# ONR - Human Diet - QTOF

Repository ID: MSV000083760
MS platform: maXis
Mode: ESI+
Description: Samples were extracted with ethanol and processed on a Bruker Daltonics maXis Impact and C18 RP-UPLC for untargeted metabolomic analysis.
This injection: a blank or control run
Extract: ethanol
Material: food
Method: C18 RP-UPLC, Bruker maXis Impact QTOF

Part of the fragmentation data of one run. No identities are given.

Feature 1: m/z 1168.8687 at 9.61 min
86.0972 (3), 146.9815 (16), 184.0733 (100), 185.0771 (7), 198.0898 (3), 504.3465 (4), 577.5165 (5), 578.5189 (2), 599.4973 (8), 600.5071 (5), 626.5240 (3), 723.4943 (19), 724.4955 (9), 725.5051 (3), 749.5125 (3), 750.5148 (2), 757.5216 (2), 760.5849 (21), 761.5867 (14), 762.5975 (3), 782.5688 (59), 783.5699 (34), 784.5724 (13), 785.5776 (3), 786.5995 (7), 787.5976 (5), 788.6127 (2), 790.5737 (4), 791.5765 (2), 792.5914 (5), 794.6038 (4), 808.5795 (9), 809.5880 (7), 810.5915 (2), 816.5850 (6), 1168.8530 (2)

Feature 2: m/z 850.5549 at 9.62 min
86.0970 (4), 146.9814 (27), 164.9940 (3), 184.0732 (22), 341.3051 (3), 577.5207 (13), 578.5227 (5), 579.5200 (3), 599.5024 (25), 600.5095 (8), 602.5135 (2), 723.4914 (32), 724.4985 (20), 782.5679 (100), 783.5671 (53), 784.5696 (14), 785.5712 (3), 847.5996 (3), 848.5952 (3), 850.5488 (4)

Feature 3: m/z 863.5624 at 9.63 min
81.0678 (4), 95.0857 (5), 109.1023 (7), 121.1024 (4), 146.9831 (12), 161.1358 (4), 184.0732 (68), 185.0767 (6), 207.9976 (27), 261.0970 (9), 263.2374 (5), 264.2419 (5), 267.2660 (8), 268.0033 (4), 273.9951 (5), 285.9995 (5), 337.2802 (5), 341.3051 (7), 478.3260 (7), 504.3470 (8), 552.2544 (5), 554.2688 (4), 577.5219 (6), 578.5202 (5), 603.5348 (100), 604.5359 (59), 605.5461 (30), 606.5533 (18), 676.5227 (9), 760.5848 (8), 782.5760 (6), 798.5392 (4), 801.5201 (6), 859.6086 (5), 860.5999 (6), 861.5468 (4)

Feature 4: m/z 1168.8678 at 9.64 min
86.0987 (3), 146.9821 (15), 184.0734 (100), 185.0756 (6), 186.0766 (2), 504.3418 (4), 577.5248 (3), 599.4992 (8), 600.5067 (6), 625.5172 (2), 723.4966 (19), 724.4951 (9), 725.4999 (3), 749.5109 (4), 750.5176 (2), 756.5487 (2), 757.5108 (2), 760.5869 (19), 761.5884 (14), 762.5925 (4), 766.5701 (2), 782.5676 (55), 783.5734 (27), 784.5792 (11), 785.5745 (3), 786.6094 (5), 787.6058 (3), 790.5728 (4), 792.5805 (3), 794.6008 (5), 795.5992 (2), 808.5851 (13), 809.5848 (6), 810.5901 (2), 816.5891 (5), 817.5895 (3)

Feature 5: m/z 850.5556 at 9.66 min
86.0968 (5), 146.9815 (41), 184.0717 (18), 265.2511 (3), 275.1177 (3), 467.2518 (4), 478.3365 (2), 479.3362 (3), 504.3389 (4), 577.5192 (10), 578.5190 (9), 599.5016 (25), 600.5065 (9), 601.5052 (3), 723.4888 (32), 724.4890 (10), 725.4949 (4), 782.5671 (100), 783.5733 (43), 784.5655 (14), 847.5742 (3)

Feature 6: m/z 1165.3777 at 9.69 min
86.0962 (4), 146.9819 (20), 184.0732 (53), 185.0769 (3), 198.0891 (2), 504.3400 (1), 577.5189 (7), 578.5246 (2), 599.5020 (18), 600.5047 (6), 601.5019 (2), 625.5197 (2), 723.4935 (30), 724.4966 (12), 725.4987 (4), 749.5057 (2), 760.5864 (13), 761.5877 (7), 762.6017 (1), 774.6081 (2), 782.5672 (100), 783.5706 (47), 784.5739 (16), 785.5786 (3), 786.5989 (4), 787.6004 (3), 790.5717 (1), 792.5857 (1), 794.6030 (1), 808.5814 (7), 809.5900 (3)

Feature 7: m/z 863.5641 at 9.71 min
81.0698 (4), 85.1001 (3), 86.0977 (4), 95.0834 (7), 123.1180 (3), 146.9803 (7), 163.1485 (4), 184.0737 (38), 207.9993 (20), 261.1008 (6), 265.2505 (3), 267.9990 (3), 281.9969 (3), 283.0246 (4), 283.9947 (7), 285.9973 (3), 287.9941 (3), 341.3083 (4), 478.3275 (3), 504.3491 (6), 552.2584 (3), 554.2559 (4), 603.5350 (100), 604.5396 (33), 605.5484 (28), 606.5567 (10), 655.5634 (5), 676.5370 (5), 677.5378 (5), 761.5806 (4), 782.5557 (4), 792.5908 (3), 800.5350 (4), 859.5921 (8), 860.6008 (3), 863.5651 (3)

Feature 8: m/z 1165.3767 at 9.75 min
86.0961 (4), 146.9819 (20), 184.0733 (56), 185.0771 (4), 198.0894 (2), 478.3286 (1), 504.3470 (2), 577.5182 (7), 578.5258 (3), 599.5019 (17), 600.5075 (6), 601.5071 (2), 625.5215 (1), 723.4949 (28), 724.4993 (12), 725.4977 (3), 749.5081 (2), 750.5129 (1), 760.5842 (13), 761.5862 (6), 762.5887 (1), 774.6028 (2), 782.5676 (100), 783.5717 (46), 784.5764 (15), 785.5731 (2), 786.6003 (5), 787.6058 (2), 792.5827 (1), 808.5836 (7), 809.5878 (5), 810.5913 (2), 816.5909 (2)

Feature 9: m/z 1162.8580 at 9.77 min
86.0966 (3), 146.9821 (18), 184.0734 (54), 185.0769 (4), 198.0898 (3), 577.5187 (6), 578.5252 (2), 599.5016 (16), 600.5058 (8), 601.5080 (1), 625.5148 (1), 723.4947 (27), 724.4960 (10), 725.5002 (3), 749.5107 (2), 750.5175 (1), 756.5446 (1), 760.5865 (14), 761.5867 (6), 762.5904 (1), 774.5950 (2), 780.5513 (1), 782.5681 (100), 783.5713 (45), 784.5745 (12), 785.5762 (3), 786.6002 (7), 787.6011 (3), 794.5980 (1), 808.5840 (8), 809.5848 (4), 810.5939 (1), 816.5839 (1)

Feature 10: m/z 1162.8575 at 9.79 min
86.0962 (4), 146.9820 (16), 184.0734 (59), 185.0766 (4), 198.0910 (1), 577.5189 (6), 578.5261 (3), 599.5027 (16), 600.5036 (6), 625.5186 (2), 723.4920 (26), 724.4989 (11), 725.5009 (3), 749.5099 (3), 750.5186 (1), 756.5514 (1), 757.5450 (1), 760.5848 (15), 761.5873 (6), 762.5960 (1), 774.5955 (2), 780.5458 (2), 782.5672 (100), 783.5715 (46), 784.5719 (12), 785.5790 (2), 786.5970 (6), 787.6022 (2), 790.5692 (1), 792.5842 (1), 808.5852 (10), 809.5866 (4), 810.5947 (1)

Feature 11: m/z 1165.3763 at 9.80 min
86.0969 (4), 146.9819 (22), 184.0735 (67), 185.0752 (2), 198.0879 (2), 478.3331 (2), 504.3470 (1), 577.5194 (7), 578.5247 (3), 599.5019 (18), 600.5048 (6), 601.5071 (1), 625.5127 (2), 723.4960 (29), 724.4988 (11), 725.5010 (3), 749.5116 (2), 750.5142 (1), 756.5519 (1), 757.5622 (1), 760.5856 (18), 761.5882 (7), 762.5947 (1), 774.6074 (2), 782.5668 (100), 783.5698 (52), 784.5747 (12), 785.5761 (3), 786.6024 (6), 787.6073 (3), 788.6052 (1), 792.5936 (1), 808.5847 (10), 809.5876 (4), 810.5981 (1), 816.5901 (2)

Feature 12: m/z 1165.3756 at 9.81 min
86.0963 (3), 146.9815 (22), 184.0732 (65), 185.0765 (3), 198.0879 (2), 504.3482 (1), 577.5200 (5), 578.5256 (2), 599.5013 (16), 600.5059 (7), 601.5076 (1), 625.5161 (2), 723.4929 (29), 724.4965 (12), 725.5013 (3), 749.5059 (2), 750.5082 (1), 756.5554 (2), 757.5527 (1), 760.5850 (18), 761.5898 (7), 762.5947 (2), 774.5994 (2), 780.5514 (1), 782.5676 (100), 783.5707 (49), 784.5748 (12), 785.5801 (3), 786.5984 (7), 787.6031 (3), 794.6004 (2), 808.5826 (9), 809.5836 (5), 810.5914 (2), 816.5874 (2)

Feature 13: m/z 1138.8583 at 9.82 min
86.0964 (4), 146.9810 (7), 147.9819 (2), 184.0733 (100), 185.0769 (5), 577.5201 (2), 578.5309 (1), 599.5021 (6), 600.5012 (3), 694.5135 (2), 697.4776 (2), 698.4785 (2), 707.4960 (2), 723.4939 (11), 724.4952 (4), 725.5002 (1), 731.6080 (2), 734.5736 (5), 735.5786 (3), 744.5986 (2), 753.5841 (5), 754.5918 (2), 755.6035 (1), 756.5538 (11), 757.5582 (5), 758.5593 (3), 760.5848 (23), 761.5867 (10), 762.5891 (3), 766.5768 (3), 775.5964 (2), 782.5665 (40), 783.5713 (18), 784.5771 (5), 786.5988 (1), 808.5776 (2)

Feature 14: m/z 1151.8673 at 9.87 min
86.0968 (1), 146.9816 (10), 184.0734 (100), 185.0760 (5), 186.0782 (1), 198.0890 (1), 577.5191 (4), 578.5233 (1), 599.5038 (9), 600.5075 (3), 601.5035 (1), 723.4939 (16), 724.4952 (6), 725.5012 (2), 753.5917 (1), 756.5580 (3), 757.5566 (1), 760.5845 (36), 761.5886 (15), 762.5948 (4), 782.5666 (54), 783.5700 (24), 784.5759 (6), 785.5829 (1)

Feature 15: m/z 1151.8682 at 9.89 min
86.0968 (2), 146.9820 (12), 184.0732 (100), 185.0765 (5), 198.0879 (2), 577.5216 (3), 578.5258 (1), 599.5018 (9), 600.5068 (4), 723.4943 (15), 724.4952 (5), 725.5021 (1), 756.5482 (2), 757.5512 (1), 760.5839 (31), 761.5892 (14), 762.5908 (4), 782.5675 (51), 783.5704 (24), 784.5710 (6), 808.5881 (1)

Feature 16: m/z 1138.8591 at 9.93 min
86.0947 (1), 146.9824 (3), 184.0732 (100), 185.0765 (3), 186.0775 (2), 570.5252 (1), 573.4835 (1), 577.5172 (2), 599.5011 (5), 600.5028 (3), 694.5185 (3), 697.4933 (1), 723.4940 (12), 724.4973 (4), 725.5076 (1), 731.6056 (4), 732.6049 (1), 734.5654 (8), 735.5698 (3), 736.5696 (1), 744.5887 (3), 753.5955 (4), 754.6089 (1), 755.5946 (1), 756.5522 (12), 757.5582 (5), 760.5863 (22), 761.5912 (10), 762.5934 (3), 766.5831 (1), 782.5663 (37), 783.5746 (13), 784.5723 (5), 785.5708 (2), 808.5762 (1), 808.6237 (2)

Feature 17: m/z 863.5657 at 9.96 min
97.1011 (3), 111.1154 (6), 123.1176 (4), 146.9774 (5), 184.0730 (44), 207.9985 (27), 235.0855 (4), 263.2354 (3), 265.2518 (6), 267.2719 (4), 268.0082 (7), 283.9987 (4), 285.0026 (5), 285.9947 (4), 319.2574 (4), 341.3067 (4), 478.3411 (4), 504.3493 (8), 552.2673 (4), 562.5264 (5), 577.5209 (5), 578.5162 (3), 603.5327 (100), 604.5352 (60), 605.5471 (31), 606.5529 (8), 655.5618 (6), 676.5336 (4), 677.5438 (6), 678.5504 (6), 782.5801 (5), 800.5267 (4), 859.6069 (4), 861.6087 (6), 863.5650 (7)

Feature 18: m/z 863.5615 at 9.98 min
81.0700 (3), 97.1000 (3), 109.1018 (5), 111.1174 (4), 121.1002 (4), 123.1170 (6), 146.9809 (4), 184.0728 (41), 207.9978 (29), 235.0842 (8), 263.2377 (6), 267.2683 (4), 283.9971 (9), 285.9987 (5), 305.9797 (3), 322.0149 (3), 337.2749 (3), 341.3055 (4), 504.3477 (4), 552.2495 (4), 561.5255 (3), 577.5170 (5), 578.5201 (4), 603.5345 (100), 604.5380 (46), 605.5450 (33), 606.5525 (14), 656.5793 (3), 677.5482 (9), 783.5839 (4), 860.6234 (3), 861.6198 (5), 863.5674 (3)

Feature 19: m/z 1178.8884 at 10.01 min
86.0963 (6), 146.9822 (24), 184.0736 (92), 185.0786 (4), 198.0904 (3), 577.5200 (5), 599.5035 (19), 600.5041 (6), 625.5233 (7), 626.5234 (3), 627.5303 (4), 723.4948 (24), 724.4962 (15), 725.5033 (4), 749.5099 (10), 750.5046 (5), 751.5243 (9), 752.5277 (4), 757.5197 (3), 760.5854 (13), 761.5908 (5), 782.5686 (100), 783.5710 (49), 784.5721 (13), 786.6013 (9), 787.6028 (8), 788.6176 (6), 789.6210 (4), 808.5814 (38), 809.5825 (18), 810.5988 (26), 811.6007 (11), 812.6019 (4), 816.5887 (6), 817.5962 (3), 832.5847 (3)

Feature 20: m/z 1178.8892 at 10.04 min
86.0970 (6), 146.9808 (28), 184.0730 (100), 185.0766 (6), 198.0885 (4), 577.5220 (5), 578.5273 (3), 599.4991 (15), 600.5049 (8), 603.5395 (3), 625.5168 (5), 626.5251 (3), 627.5345 (4), 628.5374 (2), 723.4955 (23), 724.5013 (10), 725.4986 (4), 749.5105 (15), 750.5125 (3), 751.5245 (7), 760.5812 (16), 761.5870 (7), 782.5667 (99), 783.5700 (49), 784.5710 (13), 786.5976 (10), 787.6058 (4), 788.6161 (10), 789.6213 (4), 794.6066 (3), 808.5853 (32), 809.5885 (18), 810.5950 (28), 811.5997 (14), 812.6093 (3), 816.5936 (3)

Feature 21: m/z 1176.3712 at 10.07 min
86.0968 (6), 146.9818 (26), 184.0732 (100), 185.0769 (8), 198.0880 (2), 577.5192 (5), 599.4984 (17), 600.4987 (5), 603.5328 (3), 605.5602 (2), 625.5154 (7), 626.5181 (3), 627.5304 (4), 723.4913 (30), 724.4936 (12), 749.5103 (9), 750.5136 (5), 751.5168 (8), 752.5327 (3), 760.5819 (19), 761.5886 (8), 780.5500 (2), 782.5685 (99), 783.5725 (43), 784.5744 (12), 785.5811 (4), 786.6035 (12), 787.6061 (6), 788.6187 (9), 789.6222 (3), 808.5869 (37), 809.5879 (19), 810.5961 (30), 811.6016 (12), 812.6057 (3), 816.5892 (4)

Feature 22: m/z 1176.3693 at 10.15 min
86.0969 (4), 146.9807 (19), 184.0733 (100), 185.0775 (5), 198.0892 (4), 577.5215 (3), 578.5275 (2), 599.5015 (13), 600.5024 (4), 603.5398 (4), 605.5551 (3), 625.5129 (6), 626.5175 (2), 627.5339 (5), 723.4925 (23), 724.4965 (13), 725.5042 (2), 749.5116 (8), 750.5109 (5), 751.5200 (7), 752.5227 (2), 760.5854 (14), 761.5913 (7), 782.5671 (88), 783.5688 (39), 784.5722 (12), 786.5984 (10), 787.6080 (5), 788.6165 (8), 789.6172 (4), 808.5842 (34), 809.5873 (14), 810.5999 (27), 811.6031 (11), 812.6064 (2), 816.5873 (3)

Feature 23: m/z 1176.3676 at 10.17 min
86.0963 (5), 125.0004 (2), 146.9816 (29), 184.0733 (99), 185.0770 (6), 577.5193 (6), 599.5004 (17), 600.5058 (7), 625.5178 (7), 626.5243 (3), 627.5255 (4), 723.4957 (26), 724.4988 (10), 725.4950 (3), 749.5065 (12), 750.5104 (3), 751.5193 (7), 752.5285 (3), 760.5840 (19), 761.5899 (6), 762.5914 (3), 782.5664 (100), 783.5714 (43), 784.5795 (12), 785.5848 (2), 786.5989 (15), 787.6080 (4), 788.6091 (9), 789.6164 (4), 808.5828 (34), 809.5839 (18), 810.5973 (28), 811.5983 (14), 812.6039 (3), 816.5847 (3), 832.5872 (2)

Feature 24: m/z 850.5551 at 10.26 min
121.1028 (6), 146.9821 (29), 184.0722 (34), 207.9951 (5), 577.5145 (16), 599.5025 (25), 600.4955 (12), 707.6042 (5), 723.4929 (47), 724.4986 (20), 782.5671 (100), 783.5685 (56), 784.5769 (14)

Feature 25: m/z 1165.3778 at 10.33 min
86.0976 (3), 124.9969 (1), 146.9811 (13), 184.0733 (100), 185.0752 (8), 186.0774 (1), 198.0934 (2), 577.5191 (4), 578.5252 (2), 599.5006 (10), 600.5065 (3), 625.5219 (2), 627.5312 (2), 723.4924 (17), 724.4999 (8), 725.4968 (1), 749.5139 (3), 751.5337 (3), 756.5466 (2), 760.5841 (22), 761.5883 (10), 762.5919 (4), 774.6116 (1), 782.5690 (64), 783.5699 (30), 784.5746 (9), 785.5726 (3), 786.5966 (7), 787.6006 (2), 788.6124 (6), 789.6224 (3), 792.5992 (1), 808.5826 (12), 809.5850 (6), 810.5960 (9), 811.6028 (5)

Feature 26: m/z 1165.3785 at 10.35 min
86.0966 (3), 146.9821 (19), 184.0733 (100), 185.0763 (7), 577.5205 (4), 578.5228 (2), 599.4996 (11), 600.5116 (5), 625.5225 (2), 627.5414 (1), 723.4923 (17), 724.4975 (6), 725.5014 (2), 749.4988 (2), 751.5132 (2), 756.5439 (2), 760.5871 (22), 761.5913 (9), 762.5954 (4), 763.5793 (1), 774.6044 (2), 782.5670 (58), 783.5721 (26), 784.5712 (6), 785.5708 (2), 786.6011 (7), 787.6075 (3), 788.6133 (4), 789.6214 (2), 792.5991 (2), 794.6017 (1), 808.5839 (11), 809.5928 (5), 810.5972 (10), 811.5991 (2), 812.6030 (1)

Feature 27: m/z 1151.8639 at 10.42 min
86.0942 (2), 146.9833 (10), 184.0730 (100), 185.0774 (6), 198.0864 (2), 577.5173 (2), 599.4941 (6), 600.5073 (3), 723.4965 (11), 724.4938 (5), 753.6028 (2), 756.5521 (5), 760.5848 (29), 761.5927 (13), 762.5911 (4), 780.5553 (2), 781.5433 (2), 782.5668 (47), 783.5707 (16), 784.5736 (4), 785.5834 (3), 786.5997 (4), 788.6196 (3), 808.5858 (4), 809.5796 (3), 810.5878 (2)

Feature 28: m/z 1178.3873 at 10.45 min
86.0949 (4), 146.9816 (17), 184.0734 (100), 185.0756 (5), 198.0891 (3), 577.5219 (6), 599.5036 (10), 600.5034 (2), 603.5402 (3), 625.5185 (9), 626.5228 (3), 627.5309 (5), 723.4964 (14), 724.4938 (6), 725.5024 (2), 749.5073 (9), 750.5165 (5), 751.5223 (4), 760.5848 (15), 761.5820 (6), 774.6046 (2), 780.5436 (3), 782.5704 (59), 783.5693 (28), 784.5774 (10), 786.6013 (12), 787.6078 (7), 788.6131 (8), 789.6215 (5), 790.6262 (2), 793.5969 (3), 808.5837 (33), 809.5861 (20), 810.5933 (23), 811.5982 (9), 812.6078 (3)

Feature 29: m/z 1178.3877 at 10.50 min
86.0974 (2), 146.9819 (15), 184.0732 (100), 185.0770 (7), 186.0808 (2), 577.5202 (2), 599.5019 (7), 600.5108 (2), 603.5403 (2), 605.5457 (2), 625.5152 (5), 626.5207 (5), 627.5332 (2), 628.5402 (2), 723.4916 (12), 724.4979 (6), 725.5120 (2), 749.5119 (11), 750.5169 (3), 751.5222 (5), 752.5219 (1), 760.5875 (12), 761.5830 (4), 762.5914 (2), 782.5682 (38), 783.5691 (18), 784.5714 (8), 786.5991 (14), 787.6029 (6), 788.6185 (8), 789.6183 (3), 808.5842 (35), 809.5860 (14), 810.5975 (22), 811.6017 (6), 812.6125 (3)

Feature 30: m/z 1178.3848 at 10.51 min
86.0981 (4), 146.9816 (16), 184.0730 (100), 185.0744 (6), 198.0894 (2), 577.5180 (4), 599.5042 (6), 600.5081 (4), 603.5347 (2), 625.5190 (5), 626.5209 (4), 627.5300 (2), 723.4919 (10), 724.4966 (5), 749.5066 (8), 750.5051 (4), 751.5190 (4), 752.5327 (2), 760.5849 (14), 761.5864 (4), 762.5816 (1), 782.5704 (46), 783.5706 (22), 784.5682 (6), 785.5722 (1), 786.6036 (13), 787.6094 (7), 788.6201 (8), 789.6169 (3), 792.5809 (2), 808.4756 (1), 808.5842 (30), 809.5914 (13), 810.5973 (16), 811.6012 (6), 812.6011 (2)
